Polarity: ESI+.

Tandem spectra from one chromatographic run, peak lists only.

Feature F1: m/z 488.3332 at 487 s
strong (>30%): 488.3322
medium (5-30%): 177.1115
weak (<5%): 89.0601 102.0674 111.1148 124.0825 133.0854 155.1001 166.0880 168.1046 199.1235 232.1309 254.1395 307.1724 351.2021 362.2224 477.3456 478.3389 481.2592 485.3656 485.8656

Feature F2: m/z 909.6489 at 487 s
strong (>30%): 909.6487
weak (<5%): 905.6932

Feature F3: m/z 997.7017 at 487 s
strong (>30%): 997.7014
weak (<5%): 993.7473 994.7536 995.6059 995.7264

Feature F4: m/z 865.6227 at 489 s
strong (>30%): 865.6223
weak (<5%): 861.6740

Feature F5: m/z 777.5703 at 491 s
strong (>30%): 777.5694
weak (<5%): 773.6181

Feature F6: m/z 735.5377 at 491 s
strong (>30%): 733.5442
medium (5-30%): 108.0857 117.0904 137.1062 166.1271 175.1335 204.1544 233.1737 262.1952 291.2144
weak (<5%): 115.0737

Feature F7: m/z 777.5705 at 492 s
strong (>30%): 777.5699
weak (<5%): 773.6205

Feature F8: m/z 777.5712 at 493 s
strong (>30%): 777.5701
weak (<5%): 773.6179

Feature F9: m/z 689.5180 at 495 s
strong (>30%): 689.5178
weak (<5%): 688.1199

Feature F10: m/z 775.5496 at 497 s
strong (>30%): 99.0795 117.0903 175.1323 186.1234 215.1438 233.1728 244.1657 273.1845 302.2076 331.2228 360.2477 389.2522 447.2935 505.3346 563.3771 621.4151 622.4216 679.4655 737.4991 772.6144
medium (5-30%): 81.0318 101.0952 115.0730 157.1226 291.2143 418.2912 561.3635 680.4595

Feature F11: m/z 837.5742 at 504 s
strong (>30%): 837.5731
weak (<5%): 99.0794 101.0936 108.0855 115.0744 117.0905 157.1221 166.1262 175.1322 186.1226 204.1520 233.1759 244.1626 255.1884 262.1934 273.1958 277.1989 291.2167 349.2550 425.3603 447.2944 505.3336 723.4871 833.5620 834.5628 834.5966 835.0916 835.6001

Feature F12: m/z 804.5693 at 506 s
strong (>30%): 99.0796 117.0896 175.1322 186.1247 215.1444 233.1744 244.1654 273.1873 302.2062 331.2296 389.2520 447.2927 505.3343 563.3757 621.4199 622.4207 679.4608 737.4990 795.5516
medium (5-30%): 87.0427 115.0750 157.1035 157.1201 302.7110 360.2478 503.3107 800.5312 801.5443

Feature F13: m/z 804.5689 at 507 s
strong (>30%): 99.0812 101.0961 115.0740 117.0901 157.1216 175.1322 186.1237 215.1446 233.1752 244.1646 273.1871 302.2072 331.2261 360.2526 389.2531 447.2925 505.3387 563.3785 621.4202 679.4580 737.5025 795.5426
medium (5-30%): 81.0309 302.7097 561.3633 622.4222 680.4659 796.5505

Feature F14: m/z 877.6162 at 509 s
strong (>30%): 873.5857 874.0875 874.5901
medium (5-30%): 99.0815 101.0939 115.0742 117.0904 175.1328 186.1248 208.1360 215.1447 244.1612 273.1878 295.2037 302.2055 389.2507 411.2802 419.2704 433.2658 434.2874 447.2877 563.3759 723.4783 781.5266 825.5530 875.0922 875.6093 877.6172

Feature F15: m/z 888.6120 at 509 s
strong (>30%): 888.6075
medium (5-30%): 117.0896 886.1266 886.6256
weak (<5%): 87.0424 99.0802 103.0779 108.0846 115.0745 157.1215 175.1322 176.1373 195.1492 204.1533 224.1695 233.1737 262.1937 291.2155 295.2002 320.2369 407.3026 621.4285 665.4420 815.5492 815.5741 816.0665 885.1024 885.6240

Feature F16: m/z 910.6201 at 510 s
strong (>30%): 910.6187
medium (5-30%): 907.6407 908.6478
weak (<5%): 87.0455 89.0587 108.0858 115.0731 117.0895 118.0914 133.0862 157.1211 175.1304 186.1266 195.1523 204.1518 233.1732 291.2140 331.2032 389.2651 563.3683 599.4332 637.4157 718.3869 771.5095 835.3212 837.5630 906.6544 908.1436

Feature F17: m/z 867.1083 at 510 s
strong (>30%): 867.0961
medium (5-30%): 115.0751 117.0916 175.1329 233.1738 291.2138 863.6154 864.6128 865.5878
weak (<5%): 87.0427 99.0795 101.0973 103.0749 108.0846 137.1097 157.1217 159.1396 166.1242 197.1469 204.1536 226.1688 273.1853 291.7183 320.2393 349.7604 378.2768 815.0521 864.1085

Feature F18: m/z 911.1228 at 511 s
strong (>30%): 911.1216
medium (5-30%): 908.1450
weak (<5%): 99.0787 115.0746 117.0874 137.1095 157.1171 175.1333 233.1720 244.1667 259.1727 262.1959 291.2169 302.2036 317.2149 375.2083 389.2489 593.4001 607.4046 621.4191 695.4456 737.4902 767.5001 837.5728 907.3041 907.6610 908.6476 909.1467

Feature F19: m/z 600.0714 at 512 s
strong (>30%): 600.0681
medium (5-30%): 117.0891 166.1268
weak (<5%): 87.0439 99.0795 108.0845 172.1093 175.1397 195.8099 206.1390 215.1483 224.1420 233.1724 253.1969 291.2153 331.2066 347.2052 387.2980 389.2498 390.2609 405.2436 447.2898 461.3414 506.3463 579.3769 597.4521 598.4026 598.4872

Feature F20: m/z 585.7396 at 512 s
strong (>30%): 99.0800 108.0842 115.0738 117.0897 137.1057 166.1265 175.1309 505.3360 583.8806
medium (5-30%): 87.0426 103.0743 157.1206 185.1202 186.1221 195.1462 195.8023 207.1385 215.1453 224.1679 233.1765 269.8506 291.2181 313.1949 389.2434 419.2662 447.2986 583.3802 583.4183

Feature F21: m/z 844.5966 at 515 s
strong (>30%): 99.0798 108.0841 115.0747 117.0902 157.1216 166.1288 175.1325 233.1749 262.1962 291.2170 349.2623
medium (5-30%): 87.0424 101.0968 137.1061 159.1374 195.1486 197.1467 204.1533 224.1723 226.1670 231.1555 255.1890 284.2112 320.2381 342.2516 407.3003 842.0990 842.5952

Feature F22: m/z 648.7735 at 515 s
strong (>30%): 648.7654
medium (5-30%): 108.0861 115.0748 117.0897 137.1078 166.1281 175.1335 233.1707 389.2479
weak (<5%): 87.0450 99.0791 101.0974 159.1186 179.1221 186.1271 195.1484 215.1476 253.1541 291.2144 302.7122 419.2631 447.3022 563.3703 609.3745 622.4109 645.4509 645.4920 646.4385

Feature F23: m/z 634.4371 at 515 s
strong (>30%): 634.4282
medium (5-30%): 87.0460 99.0799 108.0863 117.0897 137.1045 157.1226 166.1254 175.1299 186.1237 211.0937 244.1644 445.3388 631.4218
weak (<5%): 101.0939 185.1331 195.1509 215.1487 311.2085 339.2303 395.2400 433.2736 437.2801 447.2930 562.3597 607.4161 631.4948 632.4141

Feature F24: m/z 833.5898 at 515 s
strong (>30%): 99.0798 101.0952 117.0908 157.1215 175.1332 186.1235 215.1423 244.1673 273.1876 302.2071 331.2261 447.2929 505.3329 563.3799 621.4194 679.4573 737.4997 795.5428
medium (5-30%): 115.0746 233.1737 387.2361 389.2541 561.3619 564.3795 622.4268 680.4578 738.5046 830.5533

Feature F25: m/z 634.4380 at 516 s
strong (>30%): 87.0451 89.0569 99.0806 108.0878 115.0767 117.0917 137.1062 175.1326 186.1227 211.0950 215.1496 233.1734 297.1980 329.2318 445.3509 447.2904 505.3276 507.3192 546.3722 621.4187 631.6588
medium (5-30%): 157.1190 214.1396 224.1664 347.2031 389.2493 420.2887 477.2981

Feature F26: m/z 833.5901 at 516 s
strong (>30%): 99.0814 101.0950 117.0908 175.1324 186.1234 215.1435 233.1755 244.1652 273.1866 302.2079 331.2257 389.2587 447.2944 505.3401 563.3752 621.4191 679.4613 737.5041 795.5392
medium (5-30%): 115.0744 157.1197 206.1407 302.7101 331.7293 360.2498 619.4044 622.4189 680.4624

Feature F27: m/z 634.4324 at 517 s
strong (>30%): 634.4266
medium (5-30%): 81.0322 108.0859 117.0903 137.1060 157.1199 175.1324
weak (<5%): 81.0717 99.0790 101.0943 115.0731 172.1089 176.1351 195.1221 206.1397 211.0935 215.1526 233.1736 291.2132 366.2048 389.2438 391.2281 447.3066 463.2870 507.3121 621.4216 631.4126 632.4436

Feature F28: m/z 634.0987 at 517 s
strong (>30%): 634.0906
medium (5-30%): 108.0841 117.0903 175.1328 215.1499
weak (<5%): 87.0446 99.0798 115.0773 118.0932 133.0822 137.1084 166.1408 186.1204 195.1503 195.8060 224.1680 233.1756 235.1570 244.1631 291.2127 333.1898 389.2567 391.2307 433.2781 505.3364 631.3951 631.9136 632.4518

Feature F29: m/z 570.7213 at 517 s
strong (>30%): 570.7172
medium (5-30%): 81.0297 87.0447 99.0792 108.0865 115.0751 117.0897 175.1315 186.1209 215.1492 233.1727 447.2901 568.8937
weak (<5%): 79.0653 137.1030 157.1070 166.1264 173.1170 191.1292 195.8033 196.1399 224.1740 273.1895 302.2100 375.2335 389.2519 445.2727 505.3318

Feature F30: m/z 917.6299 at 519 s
strong (>30%): 917.6302
weak (<5%): 87.0450 101.0964 108.0869 115.0735 117.0894 175.1307 175.1566 176.1381 195.1494 204.1564 233.1675 291.2143 302.2043 309.2262 320.2386 331.2079 475.2891 505.3282 665.4501 679.4671 767.5133 795.5426 844.5811 845.0827 915.1355 915.6507 916.1061

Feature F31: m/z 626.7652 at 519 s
strong (>30%): 81.0309 108.0870 117.0898 175.1326 233.1747 623.0342 624.0333
medium (5-30%): 87.0421 137.1077 166.1270 179.1155 228.8163 243.9399 247.8292 253.1648 291.8543 302.7115 331.2187 388.2391 389.2470 424.2763 446.2780 447.2812 541.0214 562.3644 623.7394 624.4126 625.0670

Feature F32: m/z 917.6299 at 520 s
strong (>30%): 917.6283
medium (5-30%): 915.1471
weak (<5%): 87.0432 99.0786 101.0923 115.0739 116.0825 117.0898 143.1125 157.1023 157.1233 159.1362 175.1330 204.1535 233.1765 244.1639 262.1961 273.1863 291.2184 325.2206 329.2399 349.2592 389.2467 505.3282 844.5764 845.0773 914.6466 915.6537

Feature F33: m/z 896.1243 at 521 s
strong (>30%): 896.1172
medium (5-30%): 117.0873 175.1320 233.1790 893.1401 894.6038
weak (<5%): 101.0956 108.0854 115.0764 137.1057 159.1370 168.1250 195.1497 219.1645 251.1573 262.1967 282.2095 291.2143 320.2352 397.2897 455.3260 563.3681 843.5728 866.5792 867.0895 893.6248 894.1421 894.4929

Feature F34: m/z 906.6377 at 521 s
strong (>30%): 101.0951 115.0743 117.0916 244.1641 273.1850 302.2057 419.2616 447.3008 505.3447 563.3748 607.3989 621.4229 651.4255 709.4710 902.6135 903.1093 903.6134 904.1098
medium (5-30%): 99.0813 157.1211 175.1306 186.1238 233.1799 448.2982 491.3290 665.4446 679.4617 767.5137

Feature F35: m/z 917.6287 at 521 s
strong (>30%): 917.6279
medium (5-30%): 915.6539
weak (<5%): 99.0797 117.0912 137.1082 157.1179 175.1314 215.1417 233.1729 241.1725 244.1629 262.1992 273.1862 291.2230 331.2381 407.2981 418.2851 469.3606 505.3383 621.4227 651.4419 737.5062 795.5335 830.5588 844.5845 845.0814 915.1454 916.0513

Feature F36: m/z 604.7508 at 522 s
strong (>30%): 81.0299 99.0811 108.0855 117.0896 137.1066 166.1268 175.1333 186.1210 195.8009 215.1531 233.1776 319.1847 505.3340 563.3798
medium (5-30%): 101.0948 118.0945 157.1210 206.1385 235.1639 244.1660 302.7079 313.1995 389.2504 429.2772 433.2636 445.2883 487.3259 545.3701

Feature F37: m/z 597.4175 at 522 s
strong (>30%): 108.0846 117.0908 175.1311 233.1738
medium (5-30%): 87.0453 99.0783 115.0762 137.1051 157.1205 190.1420 215.1468 223.8093 244.1649 247.8293 262.8362 273.1892 331.2094 380.7327 389.2529 402.2591 407.3674 438.2892 447.2841 460.3020 518.3402 594.7216 595.0607 595.4554

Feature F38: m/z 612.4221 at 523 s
strong (>30%): 87.0448 101.0955 108.0847 115.0750 117.0907 166.1294 175.1315 176.1362 186.1272 197.1142 228.8162 233.1752 243.1593 351.2249 361.2182 366.2278 387.2396 389.2422 419.2568 424.2718 429.2861 447.2906 453.2950 489.3198 505.3322 609.3912 609.7349 610.3930

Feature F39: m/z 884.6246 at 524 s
strong (>30%): 99.0808 101.0961 117.0904 157.1212 159.1402 175.1322 186.1244 215.1445 233.1770 244.1659 266.1803 273.1899 302.2069 302.7126 331.2277 389.2640 447.2926 505.3309 621.4154 665.4436 679.4565 723.4894 737.5015 738.5078 795.5449 880.5865 881.0908 881.6019

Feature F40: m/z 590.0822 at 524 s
strong (>30%): 81.0316 87.0452 108.0846 117.0904 137.1059 157.1234 166.1313 175.1341 195.8032 215.1498 233.1752 505.3276 587.5471
medium (5-30%): 99.0795 101.0781 101.0949 115.0743 143.1058 186.1242 191.1314 195.1495 204.1602 244.1697 253.8463 433.2747 491.3196 587.4324 588.5519

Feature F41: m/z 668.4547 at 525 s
strong (>30%): 668.4494
medium (5-30%): 108.0852 117.0909 137.1059 157.1209 175.1304
weak (<5%): 81.0317 81.0700 87.0450 99.0835 103.0766 147.1029 159.1218 166.1276 177.1076 235.1608 273.1857 293.2032 371.2377 390.2625 391.2269 483.3463 505.3379 507.3142 561.3538 563.3705 621.4152 666.7889

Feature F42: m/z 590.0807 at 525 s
strong (>30%): 87.0450 99.0799 108.0850 115.0743 117.0905 137.1059 166.1291 175.1351 186.1273 196.1386 215.1462 244.1679 389.2478 447.2963 448.2983 505.3297 561.3604 587.5557 588.5576
medium (5-30%): 81.0311 157.1213 177.1153 233.1738 237.1555 302.2053 331.2109 545.3737 563.3852

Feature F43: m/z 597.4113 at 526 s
strong (>30%): 81.0317 87.0449 99.0817 108.0845 115.0739 117.0897 137.1037 157.1226 175.1347 223.8108 228.8152 233.1741 244.1639 247.8268 248.1591 266.1803 267.1776 273.1918 282.1807 302.2104 380.2431 389.2509 409.2632 431.2841 445.2726 447.2943 489.3187 505.3275

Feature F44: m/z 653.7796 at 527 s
strong (>30%): 653.7715
medium (5-30%): 81.0317 108.0850 117.0918 215.1481 233.1742
weak (<5%): 89.0607 99.0812 103.0735 137.1079 157.1072 157.1227 166.1257 175.1348 195.1459 195.7992 197.1211 217.1028 243.1606 273.1826 291.2154 389.2492 411.3572 448.3029 463.2962 482.3177 563.3849 621.4277

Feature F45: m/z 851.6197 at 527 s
strong (>30%): 87.0429 108.0860 115.0746 117.0910 157.1203 175.1326 204.1536 233.1732 262.1956 291.2172
medium (5-30%): 99.0824 101.0953 137.1058 166.1284 195.1532 224.1717 231.1572 251.1861 291.7204 292.2207 320.2396 349.2574 349.7583 358.2635 378.2789 407.2993 425.3087 599.4374

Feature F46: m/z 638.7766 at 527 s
strong (>30%): 99.0796 108.0861 115.0749 117.0898 137.1069 166.1286 211.0941 215.1512 447.2943 617.4533 635.4536 636.4666
medium (5-30%): 79.0646 87.0430 157.1207 186.1226 195.8017 233.1696 249.1756 273.1844 331.2115 362.2397 448.2989 477.2920 505.3288 535.3473 579.3640 635.0920

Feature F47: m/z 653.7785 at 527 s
strong (>30%): 653.7729
medium (5-30%): 108.0852 117.0901 175.1309 195.1447 233.1756
weak (<5%): 81.0306 87.0462 99.0802 115.0735 137.1053 147.0984 157.1159 161.1163 166.1266 186.1225 196.1471 215.1444 224.1682 273.1854 389.2474 447.2931 449.2690 491.3171 505.3369 507.3282 563.3691 593.3937

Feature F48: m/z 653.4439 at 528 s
strong (>30%): 653.4393
medium (5-30%): 117.0896 137.1058
weak (<5%): 81.0303 87.0443 89.0604 99.0796 108.0837 115.0729 157.1187 160.1390 165.1010 173.1487 175.1346 186.1233 195.1464 206.1396 215.1489 233.1744 333.1877 351.2318 380.2436 387.2405 445.2820 447.2929 505.3398 563.3790 651.4785

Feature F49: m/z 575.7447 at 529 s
strong (>30%): 81.0320 108.0863 115.0743 117.0905 137.1061 166.1288 175.1335 186.1225 195.8031 196.1403 389.2431 447.2879 505.3328
medium (5-30%): 87.0426 118.0953 157.1169 177.1165 195.1480 206.1383 215.1481 224.1677 233.1752 244.1620 273.1852 291.2168 313.2016 319.1873 445.2827

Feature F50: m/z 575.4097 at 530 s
strong (>30%): 87.0447 108.0865 115.0776 117.0896 137.1061 166.1290 175.1326 186.1244 195.1509 215.1457 233.1760 389.2482 447.2899 505.3298
medium (5-30%): 81.0301 99.0776 157.1237 176.7918 185.1192 195.8054 224.1687 244.1627 253.8475 273.1803 427.3072 561.3640 563.3719 573.4273

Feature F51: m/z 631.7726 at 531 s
strong (>30%): 99.0782 115.0743 117.0892 137.1058 157.1205 166.1281 175.1303 186.1271 233.1749 247.8357 267.1763 277.1811 375.2351 380.2440 389.2480 433.2797 438.7888 445.2706 453.2864 453.7918 467.3092 489.8225 496.3213 628.7502 629.0812 629.4146 629.4890 629.7495
